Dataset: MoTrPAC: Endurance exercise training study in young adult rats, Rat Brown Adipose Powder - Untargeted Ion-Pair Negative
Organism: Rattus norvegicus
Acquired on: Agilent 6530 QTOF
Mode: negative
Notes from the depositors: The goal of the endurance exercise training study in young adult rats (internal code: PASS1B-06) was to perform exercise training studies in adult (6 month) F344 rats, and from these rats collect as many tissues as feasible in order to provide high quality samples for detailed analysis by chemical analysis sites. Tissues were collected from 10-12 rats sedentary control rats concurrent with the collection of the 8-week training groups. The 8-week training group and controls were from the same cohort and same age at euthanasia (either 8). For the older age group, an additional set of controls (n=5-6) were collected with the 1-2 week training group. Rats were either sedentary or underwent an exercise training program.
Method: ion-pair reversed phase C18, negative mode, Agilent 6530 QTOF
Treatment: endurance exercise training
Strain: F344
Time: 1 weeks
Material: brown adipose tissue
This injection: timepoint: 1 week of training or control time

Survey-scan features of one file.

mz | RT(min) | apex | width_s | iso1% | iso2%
405.071 | 10.03 | 3.3e3 | 6 | - | -
435.958 | 10.03 | 3.0e3 | 7 | 33 | -
213.001 | 10.05 | 3.2e3 | 7 | - | -
1111.167 | 10.06 | 4.7e3 | 6 | - | -
805.145 | 10.06 | 4.1e3 | 6 | 40 | -
604.105 | 10.06 | 3.9e3 | 7 | 63 | -
1089.185 | 10.08 | 5.9e3 | 6 | 41 | -
389.079 | 10.10 | 5.8e3 | 6 | 14 | -
706.122 | 10.10 | 5.3e3 | 7 | 29 | 19
246.017 | 10.10 | 4.4e3 | 6 | - | -
791.097 | 10.10 | 2.7e3 | 6 | - | -
611.145 | 10.11 | 7.2e3 | 27 | 37 | -
916.212 | 10.11 | 4.9e3 | 5 | 40 | -
493.107 | 10.13 | 1.1e4 | 6 | 24 | 17
371.104 | 10.13 | 3.4e3 | 6 | - | -
617.242 | 10.13 | 3.0e3 | 6 | - | -
605.133 | 10.13 | 2.5e3 | 4 | - | -
443.124 | 10.15 | 2.6e3 | 6 | - | -
871.230 | 10.16 | 3.8e3 | 6 | 50 | -
219.978 | 10.18 | 3.2e3 | 25 | - | -
338.989 | 10.20 | 6.2e3 | 6 | - | -
143.991 | 10.20 | 3.4e3 | 23 | - | -
644.147 | 10.20 | 2.7e3 | 6 | 34 | -
455.098 | 10.21 | 1.3e4 | 6 | 22 | -
964.229 | 10.21 | 6.0e3 | 6 | 36 | 19
326.193 | 10.21 | 4.5e3 | 27 | - | -
540.073 | 10.21 | 3.2e3 | 7 | - | -
484.078 | 10.21 | 2.7e3 | 6 | - | -
467.181 | 10.25 | 2.8e3 | 5 | - | -
124.984 | 10.28 | 7.3e3 | 24 | - | -
422.087 | 10.31 | 9.0e3 | 5 | 17 | -
141.017 | 10.31 | 5.3e3 | 25 | - | -
571.854 | 10.33 | 3.0e3 | 18 | - | -
299.007 | 10.33 | 2.6e3 | 8 | - | -
161.913 | 10.33 | 2.6e3 | 33 | - | -
443.251 | 10.35 | 2.4e3 | 9 | - | -
395.882 | 10.35 | 2.4e3 | 16 | - | -
130.944 | 10.36 | 3.4e3 | 24 | - | -
345.134 | 10.38 | 7.6e3 | 6 | - | -
225.927 | 10.38 | 4.6e3 | 21 | - | -
311.049 | 10.40 | 2.7e3 | 4 | - | -
289.067 | 10.41 | 3.2e3 | 7 | - | -
325.066 | 10.43 | 1.3e4 | 6 | - | -
388.061 | 10.43 | 6.8e3 | 4 | 10 | -
403.009 | 10.43 | 5.1e3 | 4 | - | -
410.043 | 10.43 | 4.5e3 | 5 | - | -
832.062 | 10.43 | 2.5e3 | 7 | 45 | -
360.106 | 10.43 | 2.5e3 | 6 | - | -
481.977 | 10.45 | 4.3e3 | 20 | - | -
971.201 | 10.45 | 3.8e3 | 6 | 38 | 26
305.043 | 10.45 | 2.9e3 | 4 | - | -
493.107 | 10.51 | 3.3e3 | 7 | 41 | -
462.066 | 10.53 | 6.1e3 | 6 | - | -
172.991 | 10.53 | 4.4e3 | 5 | - | -
316.921 | 10.53 | 3.3e3 | 9 | - | -
484.049 | 10.53 | 2.5e3 | 6 | - | -
401.898 | 10.54 | 3.9e3 | 8 | - | -
656.833 | 10.54 | 2.4e3 | 11 | - | -
612.947 | 10.58 | 1.3e4 | 8 | 18 | -
713.258 | 10.58 | 1.1e4 | 5 | 41 | -
515.089 | 10.58 | 1.0e4 | 6 | 17 | -
600.067 | 10.58 | 5.8e3 | 5 | - | -
798.234 | 10.58 | 5.5e3 | 5 | 44 | -
874.110 | 10.58 | 4.4e3 | 6 | 33 | -
512.115 | 10.58 | 3.5e3 | 7 | - | -
589.921 | 10.58 | 3.3e3 | 8 | - | -
509.140 | 10.58 | 3.3e3 | 7 | - | -
486.876 | 10.58 | 3.2e3 | 29 | - | -
804.886 | 10.58 | 2.8e3 | 13 | - | -
795.260 | 10.58 | 2.8e3 | 5 | - | -
896.093 | 10.58 | 2.8e3 | 6 | 51 | -
685.044 | 10.58 | 2.6e3 | 5 | - | -
1003.053 | 10.58 | 2.6e3 | 5 | - | -
443.065 | 10.58 | 2.4e3 | 5 | - | -
634.929 | 10.59 | 7.9e3 | 8 | 19 | -
504.944 | 10.59 | 6.7e3 | 17 | - | -
719.906 | 10.59 | 5.7e3 | 8 | 20 | -
543.965 | 10.59 | 5.0e3 | 21 | - | -
628.936 | 10.59 | 3.8e3 | 10 | - | -
465.105 | 10.59 | 3.0e3 | 7 | - | -
549.952 | 10.59 | 2.8e3 | 10 | - | -
594.051 | 10.59 | 2.6e3 | 5 | - | -
889.862 | 10.59 | 2.6e3 | 9 | - | -
231.943 | 10.59 | 2.5e3 | 9 | - | -
1056.950 | 10.61 | 2.9e3 | 10 | - | -
792.946 | 10.63 | 7.7e3 | 5 | 23 | -
347.149 | 10.63 | 7.4e3 | 5 | 22 | -
1151.969 | 10.63 | 6.4e3 | 6 | 42 | -
877.925 | 10.63 | 3.4e3 | 4 | - | -
786.930 | 10.63 | 2.9e3 | 4 | - | -
1129.986 | 10.64 | 1.0e4 | 6 | 38 | 16
679.968 | 10.64 | 5.3e3 | 6 | - | -
1084.977 | 10.64 | 4.6e3 | 5 | - | -
1145.974 | 10.64 | 4.5e3 | 6 | - | -
701.951 | 10.64 | 4.4e3 | 7 | 25 | -
913.012 | 10.64 | 4.0e3 | 4 | 55 | -
902.019 | 10.64 | 4.0e3 | 4 | 69 | -
698.984 | 10.64 | 3.2e3 | 5 | - | -
616.975 | 10.64 | 3.2e3 | 6 | - | -
1106.961 | 10.64 | 3.2e3 | 5 | - | -
1197.008 | 10.64 | 3.0e3 | 4 | - | -
782.135 | 10.66 | 7.0e3 | 6 | 29 | -
678.953 | 10.66 | 5.9e3 | 5 | - | -
1062.997 | 10.66 | 4.9e3 | 6 | 36 | -
1123.995 | 10.66 | 4.7e3 | 6 | 40 | -
1102.018 | 10.66 | 4.4e3 | 6 | 33 | 19
1192.536 | 10.66 | 2.4e3 | 4 | - | -
771.119 | 10.68 | 1.2e4 | 6 | 31 | 17
793.101 | 10.68 | 6.7e3 | 5 | 35 | -
522.987 | 10.68 | 2.7e3 | 33 | - | -
832.100 | 10.69 | 3.3e3 | 9 | - | -
1193.133 | 10.69 | 2.6e3 | 6 | 59 | -
828.113 | 10.73 | 3.9e3 | 5 | 35 | -
391.573 | 10.73 | 2.4e3 | 5 | - | -
870.130 | 10.74 | 9.0e3 | 5 | 25 | 9
593.020 | 10.74 | 4.4e3 | 5 | - | -
885.092 | 10.74 | 3.6e3 | 5 | - | -
507.993 | 10.74 | 3.4e3 | 15 | - | -
892.111 | 10.76 | 6.2e3 | 5 | 32 | 10
1035.173 | 10.76 | 4.7e3 | 5 | 43 | 20
558.900 | 10.76 | 2.5e3 | 15 | - | -
638.052 | 10.81 | 8.6e3 | 4 | - | -
418.127 | 10.81 | 4.9e3 | 5 | 27 | -
543.982 | 10.81 | 2.4e3 | 6 | - | -
146.971 | 10.83 | 7.7e3 | 6 | - | -
984.026 | 10.83 | 5.0e3 | 6 | 21 | -
782.161 | 10.83 | 4.7e3 | 6 | 43 | -
589.940 | 10.83 | 3.5e3 | 5 | - | -
326.204 | 10.83 | 2.9e3 | 6 | - | -
320.073 | 10.83 | 2.7e3 | 4 | - | -
981.052 | 10.83 | 2.6e3 | 6 | - | -
504.959 | 10.84 | 9.6e3 | 6 | - | -
989.990 | 10.84 | 4.8e3 | 6 | 28 | 9
162.988 | 10.84 | 3.0e3 | 4 | - | -
480.131 | 10.84 | 2.8e3 | 5 | - | -
1033.954 | 10.84 | 2.6e3 | 6 | - | -
124.988 | 10.84 | 2.5e3 | 6 | - | -
634.951 | 10.86 | 5.5e3 | 6 | 16 | -
417.133 | 10.86 | 5.0e3 | 5 | - | -
1011.971 | 10.86 | 4.2e3 | 6 | - | -
719.931 | 10.86 | 4.2e3 | 5 | - | -
776.135 | 10.86 | 3.8e3 | 4 | - | -
755.101 | 10.88 | 3.7e3 | 4 | - | -
590.957 | 10.89 | 3.7e3 | 10 | - | -
217.003 | 10.93 | 2.7e3 | 4 | - | -
528.973 | 10.94 | 1.2e4 | 16 | 30 | -
1042.950 | 10.94 | 5.0e3 | 8 | 64 | -
885.112 | 10.96 | 8.2e3 | 7 | 47 | 22
561.909 | 10.96 | 6.2e3 | 11 | 21 | 53
1028.003 | 10.96 | 4.1e3 | 9 | - | -
1028.981 | 10.96 | 4.0e3 | 11 | 32 | -
524.962 | 10.96 | 3.5e3 | 6 | - | -
789.453 | 10.96 | 3.4e3 | 9 | - | -
1023.977 | 10.96 | 2.7e3 | 8 | - | -
1068.903 | 10.98 | 1.0e4 | 11 | 38 | 48
771.947 | 10.98 | 8.0e3 | 5 | - | -
521.007 | 10.98 | 7.5e3 | 10 | - | -
1159.042 | 10.98 | 5.9e3 | 7 | 33 | -
1035.468 | 10.99 | 2.8e3 | 11 | - | -
532.445 | 11.01 | 5.7e3 | 9 | - | -
835.040 | 11.03 | 8.0e3 | 7 | 30 | -
1063.901 | 11.03 | 4.5e3 | 8 | 48 | -
623.922 | 11.03 | 2.9e3 | 13 | - | -
1050.433 | 11.03 | 2.4e3 | 8 | - | -
739.203 | 11.04 | 5.5e3 | 15 | 35 | -
796.934 | 11.04 | 2.5e3 | 10 | 30 | -
1045.960 | 11.04 | 2.5e3 | 12 | 31 | -
748.116 | 11.04 | 2.4e3 | 7 | 56 | -
618.922 | 11.06 | 5.5e3 | 10 | 33 | -
426.022 | 11.06 | 4.5e3 | 23 | 17 | -
576.910 | 11.06 | 4.3e3 | 9 | 22 | -
1061.424 | 11.06 | 3.1e3 | 8 | 29 | -
590.929 | 11.08 | 1.3e4 | 10 | 21 | -
1087.878 | 11.08 | 1.0e4 | 8 | 39 | 12
462.191 | 11.08 | 5.5e3 | 11 | 34 | -
640.902 | 11.08 | 2.7e3 | 8 | 36 | -
194.989 | 11.08 | 2.6e3 | 5 | - | -
130.992 | 11.08 | 2.5e3 | 6 | - | -
1078.929 | 11.11 | 8.9e3 | 9 | 31 | -
1100.910 | 11.11 | 4.2e3 | 8 | 35 | -
1109.860 | 11.11 | 3.2e3 | 8 | 48 | -
634.930 | 11.13 | 7.8e3 | 12 | - | -
643.879 | 11.13 | 5.5e3 | 11 | 20 | -
1122.893 | 11.13 | 3.0e3 | 7 | 31 | -
697.925 | 11.14 | 3.1e3 | 11 | - | -
772.179 | 11.14 | 2.9e3 | 6 | - | -
146.966 | 11.16 | 9.5e3 | 10 | - | -
719.907 | 11.16 | 5.9e3 | 12 | 17 | -
804.885 | 11.16 | 3.6e3 | 9 | - | -
824.178 | 11.16 | 2.7e3 | 12 | - | -
346.056 | 11.16 | 2.6e3 | 21 | - | -
749.925 | 11.18 | 6.9e3 | 10 | 42 | 23
889.862 | 11.18 | 3.1e3 | 10 | 27 | 18
194.989 | 11.19 | 7.9e3 | 6 | - | -
187.007 | 11.19 | 7.5e3 | 4 | - | -
115.921 | 11.21 | 8.7e3 | 10 | - | -
131.944 | 11.21 | 5.9e3 | 8 | - | -
395.149 | 11.21 | 5.6e3 | 10 | - | -
590.963 | 11.21 | 5.0e3 | 6 | - | -
241.011 | 11.21 | 4.5e3 | 7 | - | -
792.176 | 11.21 | 4.5e3 | 7 | 26 | -
459.193 | 11.21 | 3.2e3 | 7 | - | -
99.926 | 11.21 | 2.7e3 | 10 | - | -
128.950 | 11.21 | 2.4e3 | 11 | - | -
100.934 | 11.23 | 7.1e3 | 10 | - | -
63.993 | 11.23 | 6.8e3 | 10 | - | -
161.914 | 11.23 | 4.7e3 | 11 | - | -
116.928 | 11.23 | 3.9e3 | 11 | 16 | -
126.988 | 11.23 | 3.9e3 | 10 | - | -
486.876 | 11.23 | 2.5e3 | 10 | - | -
800.145 | 11.24 | 1.1e4 | 6 | 38 | -
951.135 | 11.24 | 8.1e3 | 6 | 50 | 23
823.118 | 11.24 | 5.5e3 | 4 | 29 | -
62.988 | 11.24 | 5.0e3 | 9 | - | -
945.132 | 11.24 | 4.0e3 | 7 | 37 | -
125.983 | 11.24 | 3.3e3 | 9 | - | -
822.126 | 11.24 | 2.6e3 | 5 | - | -
1146.069 | 11.26 | 7.7e3 | 9 | 44 | -
1042.221 | 11.26 | 3.6e3 | 6 | 46 | 22
133.924 | 11.26 | 2.5e3 | 11 | - | -
561.541 | 11.29 | 6.6e3 | 7 | 46 | -
1159.104 | 11.29 | 5.7e3 | 6 | 41 | 21
226.995 | 11.29 | 5.4e3 | 5 | - | -
1108.623 | 11.29 | 3.7e3 | 5 | 149 | -
1093.660 | 11.31 | 1.2e4 | 7 | 37 | -
1072.679 | 11.31 | 1.1e4 | 5 | - | -
1137.122 | 11.31 | 1.1e4 | 9 | 46 | 23
546.075 | 11.31 | 1.0e4 | 8 | 50 | -
1097.632 | 11.31 | 8.5e3 | 8 | 96 | -
1104.149 | 11.31 | 5.0e3 | 7 | 85 | -
1014.153 | 11.34 | 7.1e3 | 7 | 36 | 18
940.624 | 11.34 | 6.3e3 | 6 | 84 | -
1173.079 | 11.38 | 2.9e3 | 6 | - | -
382.549 | 11.39 | 9.7e3 | 8 | - | -
1171.642 | 11.39 | 9.1e3 | 6 | 87 | -
1182.632 | 11.43 | 7.6e3 | 7 | 87 | -
999.317 | 11.43 | 5.4e3 | 9 | - | -
1193.625 | 11.43 | 4.7e3 | 7 | 78 | -
339.300 | 11.43 | 4.5e3 | 8 | 26 | -
886.060 | 11.43 | 2.9e3 | 8 | 26 | -
867.045 | 11.43 | 2.7e3 | 7 | - | -
399.320 | 11.44 | 8.1e3 | 6 | 20 | -
402.295 | 11.44 | 5.9e3 | 8 | 25 | -
1064.999 | 11.44 | 4.7e3 | 6 | 30 | -
981.020 | 11.44 | 4.4e3 | 11 | 42 | -
1149.977 | 11.46 | 3.1e3 | 4 | - | -
1141.214 | 11.48 | 3.7e3 | 6 | 37 | -
719.906 | 11.48 | 2.9e3 | 33 | - | -
415.211 | 11.48 | 2.4e3 | 6 | - | -
549.168 | 11.49 | 3.7e3 | 5 | - | -
866.122 | 11.49 | 3.6e3 | 5 | - | -
937.057 | 11.51 | 1.2e4 | 6 | 39 | 15
915.076 | 11.51 | 1.2e4 | 7 | 30 | 13
1022.036 | 11.51 | 7.6e3 | 6 | 28 | 16
1107.013 | 11.51 | 5.0e3 | 6 | 25 | -
432.181 | 11.51 | 4.4e3 | 6 | 31 | -
1191.991 | 11.51 | 3.3e3 | 7 | - | -
780.123 | 11.51 | 3.2e3 | 6 | 34 | 15
1041.332 | 11.51 | 2.9e3 | 6 | 51 | 28
1140.325 | 11.53 | 2.5e3 | 5 | 58 | 28
366.265 | 11.54 | 1.2e4 | 5 | 22 | 6
1055.345 | 11.54 | 5.3e3 | 5 | 43 | 24
369.239 | 11.56 | 3.4e3 | 6 | - | -
637.288 | 11.58 | 2.5e3 | 5 | 56 | -
910.145 | 11.58 | 2.5e3 | 7 | 39 | -
866.159 | 11.59 | 8.7e3 | 8 | 33 | -
818.013 | 11.59 | 5.2e3 | 9 | 87 | -
1144.168 | 11.66 | 5.3e3 | 7 | 54 | 25
1166.150 | 11.66 | 3.0e3 | 7 | 39 | 35
343.259 | 11.66 | 2.9e3 | 7 | - | -
357.312 | 11.68 | 4.8e3 | 5 | 25 | -
560.590 | 11.68 | 4.4e3 | 7 | 39 | -
116.928 | 11.68 | 3.5e3 | 33 | - | -
168.989 | 11.69 | 8.8e3 | 7 | - | -
477.183 | 11.69 | 7.7e3 | 6 | 19 | -
784.148 | 11.74 | 7.3e3 | 5 | 42 | -
634.928 | 11.74 | 2.7e3 | 34 | - | -
485.334 | 11.76 | 3.5e3 | 7 | 34 | -
756.182 | 11.78 | 5.8e3 | 7 | 38 | -
339.301 | 11.79 | 1.2e4 | 7 | 27 | 6
201.023 | 11.79 | 2.5e3 | 4 | - | -
725.117 | 11.81 | 1.0e4 | 9 | 51 | -
822.134 | 11.84 | 6.7e3 | 6 | 28 | -
259.001 | 11.84 | 3.4e3 | 16 | - | -
486.876 | 11.88 | 9.2e3 | 29 | - | -
316.921 | 11.88 | 7.7e3 | 32 | - | -
244.986 | 11.93 | 6.2e3 | 10 | - | -
180.990 | 11.93 | 4.9e3 | 10 | - | -
656.831 | 11.94 | 8.1e3 | 24 | - | -
357.312 | 11.94 | 4.4e3 | 7 | 17 | -
571.854 | 11.96 | 8.5e3 | 26 | - | -
741.809 | 11.96 | 6.8e3 | 23 | - | -
996.743 | 11.96 | 3.8e3 | 22 | - | -
864.181 | 11.96 | 3.4e3 | 7 | 44 | -
1081.721 | 11.96 | 3.3e3 | 16 | - | -
1166.698 | 11.96 | 2.8e3 | 16 | - | -
346.055 | 11.96 | 2.4e3 | 53 | - | -
343.260 | 11.98 | 6.1e3 | 6 | 20 | -
826.786 | 11.98 | 5.0e3 | 26 | - | -
911.765 | 11.98 | 4.4e3 | 24 | - | -
509.191 | 11.99 | 2.5e3 | 11 | - | -
381.011 | 12.03 | 7.6e3 | 11 | 13 | -
143.991 | 12.03 | 4.1e3 | 21 | - | -
305.022 | 12.03 | 3.4e3 | 7 | - | -
880.176 | 12.03 | 3.1e3 | 6 | 34 | -
299.006 | 12.04 | 9.1e3 | 11 | 11 | 12
565.838 | 12.04 | 6.2e3 | 26 | - | -
735.792 | 12.04 | 4.6e3 | 42 | - | -
468.964 | 12.04 | 2.6e3 | 9 | - | -
463.020 | 12.06 | 5.1e3 | 39 | 22 | -
383.985 | 12.06 | 5.0e3 | 12 | - | -
465.988 | 12.06 | 3.8e3 | 10 | - | -
386.958 | 12.06 | 3.0e3 | 9 | - | -
539.000 | 12.06 | 2.5e3 | 10 | - | -
219.978 | 12.07 | 1.3e4 | 11 | - | -
222.952 | 12.07 | 7.7e3 | 11 | - | -
301.981 | 12.07 | 5.3e3 | 11 | - | -
456.998 | 12.07 | 3.3e3 | 7 | - | -
729.775 | 12.07 | 3.0e3 | 14 | - | -
474.843 | 12.07 | 2.8e3 | 11 | - | -
395.882 | 12.09 | 8.5e3 | 20 | - | -
310.904 | 12.09 | 6.3e3 | 16 | - | -
374.994 | 12.09 | 5.4e3 | 9 | - | -
377.968 | 12.09 | 3.4e3 | 9 | - | -
559.820 | 12.09 | 3.2e3 | 8 | - | -
380.942 | 12.09 | 2.5e3 | 7 | - | -
984.707 | 12.09 | 2.4e3 | 16 | - | -
644.797 | 12.11 | 3.2e3 | 14 | - | -
432.272 | 12.12 | 7.7e3 | 9 | 26 | -
480.860 | 12.12 | 4.8e3 | 27 | - | -
814.753 | 12.12 | 3.2e3 | 11 | - | -
234.976 | 12.14 | 2.8e3 | 14 | - | -
770.200 | 12.16 | 5.5e3 | 6 | 41 | -
889.060 | 12.16 | 4.7e3 | 6 | 40 | 17
243.900 | 12.16 | 2.7e3 | 23 | - | -
959.074 | 12.16 | 2.5e3 | 6 | - | -
858.131 | 12.17 | 1.3e4 | 6 | 32 | -
650.815 | 12.17 | 5.0e3 | 28 | - | -
880.112 | 12.17 | 3.2e3 | 6 | 26 | -
937.092 | 12.17 | 3.0e3 | 6 | 24 | -
943.108 | 12.17 | 2.8e3 | 7 | 31 | -
965.090 | 12.17 | 2.6e3 | 7 | 36 | -
389.241 | 12.24 | 4.6e3 | 9 | - | -
445.029 | 12.24 | 2.8e3 | 18 | - | -
820.770 | 12.27 | 3.9e3 | 30 | - | -
848.149 | 12.29 | 7.6e3 | 6 | 37 | -
430.328 | 12.29 | 6.3e3 | 5 | 24 | -
427.354 | 12.29 | 2.6e3 | 6 | - | -
870.131 | 12.29 | 2.4e3 | 6 | - | -
386.230 | 12.31 | 2.8e3 | 7 | 31 | -
242.176 | 12.32 | 5.6e3 | 4 | - | -
1075.701 | 12.32 | 2.9e3 | 14 | - | -
905.747 | 12.34 | 3.1e3 | 60 | - | -
990.724 | 12.34 | 2.7e3 | 62 | - | -
276.993 | 12.34 | 2.6e3 | 12 | - | -
210.150 | 12.37 | 8.5e3 | 6 | 17 | -
343.261 | 12.37 | 3.2e3 | 6 | - | -
408.057 | 12.39 | 3.3e3 | 6 | - | -
311.123 | 12.39 | 3.2e3 | 5 | - | -
545.029 | 12.39 | 2.6e3 | 18 | - | -
414.260 | 12.47 | 1.2e4 | 6 | 18 | -
872.147 | 12.47 | 9.3e3 | 7 | 31 | 15
1009.103 | 12.47 | 3.9e3 | 6 | - | -
924.127 | 12.47 | 3.8e3 | 6 | 31 | -
903.079 | 12.47 | 2.9e3 | 7 | 36 | -
387.021 | 12.47 | 2.7e3 | 11 | - | -
839.149 | 12.47 | 2.6e3 | 6 | - | -
505.026 | 12.47 | 2.5e3 | 24 | - | -
577.028 | 12.49 | 2.6e3 | 16 | - | -
405.228 | 12.51 | 2.5e3 | 5 | - | -
387.024 | 12.52 | 3.6e3 | 30 | - | -
431.026 | 12.54 | 3.0e3 | 24 | - | -
475.020 | 12.54 | 2.5e3 | 6 | - | -
477.031 | 12.56 | 2.9e3 | 26 | - | -
511.021 | 12.56 | 2.8e3 | 20 | - | -
433.018 | 12.56 | 2.4e3 | 25 | - | -
294.988 | 12.57 | 3.2e3 | 5 | - | -
483.020 | 12.57 | 2.6e3 | 6 | - | -
549.022 | 12.62 | 2.8e3 | 20 | - | -
419.025 | 12.62 | 2.8e3 | 7 | - | -
341.006 | 12.62 | 2.6e3 | 28 | - | -
514.284 | 12.66 | 1.0e4 | 10 | 26 | -
597.245 | 12.66 | 8.8e3 | 6 | 27 | -
760.479 | 12.66 | 5.2e3 | 6 | 39 | -
682.224 | 12.66 | 4.1e3 | 6 | - | -
510.254 | 12.66 | 3.8e3 | 6 | - | -
852.177 | 12.66 | 2.8e3 | 7 | - | -
767.200 | 12.66 | 2.5e3 | 6 | - | -
599.260 | 12.66 | 2.5e3 | 10 | 36 | -
454.049 | 12.67 | 3.6e3 | 7 | - | -
443.019 | 12.67 | 2.5e3 | 20 | - | -
581.021 | 12.69 | 3.0e3 | 15 | - | -
523.031 | 12.69 | 2.5e3 | 28 | - | -
551.030 | 12.69 | 2.4e3 | 15 | - | -
495.026 | 12.71 | 3.5e3 | 49 | - | -
908.205 | 12.71 | 2.9e3 | 7 | - | -
445.018 | 12.71 | 2.5e3 | 18 | - | -
525.281 | 12.72 | 3.6e3 | 5 | 48 | -
479.023 | 12.72 | 2.8e3 | 26 | - | -
539.029 | 12.74 | 3.4e3 | 23 | - | -
